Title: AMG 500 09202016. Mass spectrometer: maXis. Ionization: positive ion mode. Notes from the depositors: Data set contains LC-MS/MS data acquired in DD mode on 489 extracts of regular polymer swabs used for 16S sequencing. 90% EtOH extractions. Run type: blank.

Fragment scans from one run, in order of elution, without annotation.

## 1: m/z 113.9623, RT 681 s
strong (>30%): 90.945 108.956 113.964
medium (5-30%): 83.064 89.950 90.002 109.955

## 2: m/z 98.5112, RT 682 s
strong (>30%): 87.004 96.008
medium (5-30%): 87.079

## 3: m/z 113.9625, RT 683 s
strong (>30%): 90.947 108.009 108.954 113.964
medium (5-30%): 100.002 100.947

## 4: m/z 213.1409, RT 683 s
strong (>30%): 213.142
medium (5-30%): 129.047 131.932 145.043 147.945 159.119 190.008 197.112 197.156 203.936

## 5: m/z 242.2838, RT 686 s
strong (>30%): 242.281
medium (5-30%): 85.101 97.103 109.099 122.963 169.085
weak (<5%): 196.053 200.197 240.069

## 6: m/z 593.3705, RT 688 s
strong (>30%): 425.181 593.369
medium (5-30%): 426.182 427.185
weak (<5%): 375.200

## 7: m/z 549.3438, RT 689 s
strong (>30%): 381.155
medium (5-30%): 382.158 549.342
weak (<5%): 383.147 547.344

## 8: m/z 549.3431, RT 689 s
strong (>30%): 381.155 549.344
medium (5-30%): 382.158
weak (<5%): 380.143 383.157 547.344

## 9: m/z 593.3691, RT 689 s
strong (>30%): 425.182 593.370
medium (5-30%): 424.172 426.184 427.179

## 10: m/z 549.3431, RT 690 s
strong (>30%): 381.155 549.339
medium (5-30%): 331.169 382.156 383.152 547.337
weak (<5%): 131.071 149.128 177.111

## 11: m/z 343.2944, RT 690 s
strong (>30%): 240.230
medium (5-30%): 87.044 109.103 195.140 241.233 269.198 276.740 317.829 341.364
weak (<5%): 145.068

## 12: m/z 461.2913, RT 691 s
strong (>30%): 293.102
medium (5-30%): 294.104 295.103 461.289
weak (<5%): 149.130 292.093
